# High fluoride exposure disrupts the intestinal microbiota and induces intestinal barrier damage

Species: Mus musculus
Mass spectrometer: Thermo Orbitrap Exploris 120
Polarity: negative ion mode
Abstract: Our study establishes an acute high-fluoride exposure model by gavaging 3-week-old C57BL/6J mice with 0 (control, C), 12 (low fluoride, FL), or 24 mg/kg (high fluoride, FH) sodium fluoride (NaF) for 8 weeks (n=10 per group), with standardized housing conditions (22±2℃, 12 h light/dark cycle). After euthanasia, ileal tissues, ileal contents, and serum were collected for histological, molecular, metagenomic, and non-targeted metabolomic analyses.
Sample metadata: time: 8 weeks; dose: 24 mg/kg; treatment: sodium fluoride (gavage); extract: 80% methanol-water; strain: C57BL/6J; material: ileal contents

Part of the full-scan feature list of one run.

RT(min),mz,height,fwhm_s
4.66,871.5896,1.0e6,3
4.66,902.5453,9.7e5,2
4.66,736.5066,8.2e5,3
4.66,112.8181,6.6e5,2
4.66,891.5596,2.3e6,2
4.66,202.8861,6.6e5,1
4.66,930.5694,5.8e5,1
4.66,93.7968,5.3e5,3
4.66,486.2930,5.0e5,2
4.67,931.4852,7.9e5,2
4.67,520.3632,6.2e5,2
4.67,132.9231,2.9e6,4
4.67,442.3164,1.6e6,3
4.67,704.9010,1.5e6,4
4.67,849.5255,4.1e6,3
4.67,814.5142,4.0e6,2
4.67,388.2309,7.2e5,15
4.68,470.2748,3.3e6,3
4.68,468.2592,1.7e6,3
4.68,835.5313,6.1e5,2
4.68,354.2358,5.4e5,4
4.68,785.4729,5.0e5,2
4.68,476.3004,2.5e6,3
4.68,814.4523,1.8e6,3
4.68,203.3898,8.7e5,3
4.68,203.6407,6.8e5,2
4.68,795.5271,6.1e5,4
4.69,850.5293,2.0e6,3
4.69,445.2524,1.6e6,3
4.69,705.4044,1.5e6,2
4.69,90.8421,1.2e6,2
4.69,855.0717,8.7e5,2
4.69,880.5343,5.8e5,4
4.69,203.8934,5.4e5,2
4.70,410.1927,2.5e6,24
4.70,90.8422,1.1e6,1
4.70,113.3223,8.7e5,3
4.70,353.2321,1.5e6,5
4.70,527.2189,1.2e6,3
4.70,611.9253,9.6e5,2
4.70,129.0191,6.3e5,2
4.70,963.6391,5.3e5,3
4.71,456.2934,3.3e6,4
4.71,851.5400,3.1e6,3
4.71,595.2743,1.8e6,2
4.71,428.2283,1.4e6,2
4.71,933.4990,8.4e5,3
4.71,389.1627,3.1e6,9
4.71,492.2727,1.6e6,5
4.71,735.5037,1.6e6,6
4.71,879.5266,1.4e6,10
4.71,831.5605,8.0e5,3
4.72,911.4989,4.1e6,3
4.72,500.7593,2.2e6,3
4.72,427.1422,1.5e6,3
4.72,809.5192,1.4e6,2
4.72,960.6791,1.3e6,3
4.72,939.5836,1.1e6,2
4.72,363.1933,1.1e6,3
4.72,492.7622,7.3e5,2
4.72,416.1820,5.7e5,2
4.72,835.5322,5.3e5,1
4.72,403.2479,3.8e6,2
4.72,448.3061,1.2e6,3
4.72,390.2125,1.0e6,3
4.72,489.3209,9.0e5,4
4.72,466.2257,9.0e5,8
4.72,733.4870,8.6e5,3
4.72,475.2669,6.4e5,2
4.72,445.1525,6.4e5,2
4.72,391.2121,5.8e5,9
4.72,412.2312,5.0e5,10
4.73,593.3586,3.5e6,2
4.73,472.2444,3.1e6,4
4.73,520.3634,2.1e6,2
4.73,635.3081,7.3e5,7
4.73,295.6086,7.3e5,8
4.73,285.2064,7.0e5,3
4.73,549.3062,5.2e5,4
4.73,617.3316,1.6e6,2
4.73,503.3009,1.6e6,6
4.73,415.1784,1.6e6,6
4.73,598.2135,1.3e6,4
4.73,325.2012,1.2e6,6
4.73,457.2949,1.0e6,3
4.73,423.2738,1.0e6,3
4.73,947.4757,6.1e5,3
4.74,467.2097,1.5e6,6
4.74,309.2065,1.5e6,2
4.74,289.1204,1.2e6,11
4.74,355.2478,1.1e6,4
4.74,633.3628,7.1e5,3
4.74,501.2866,2.7e6,4
4.74,634.3042,1.7e6,4
4.74,240.5902,1.5e6,3
4.74,532.7751,8.0e5,3
4.74,510.2885,6.5e5,8
4.74,875.5652,5.0e5,2
4.74,253.1440,2.4e6,2
4.74,707.4694,1.1e6,1
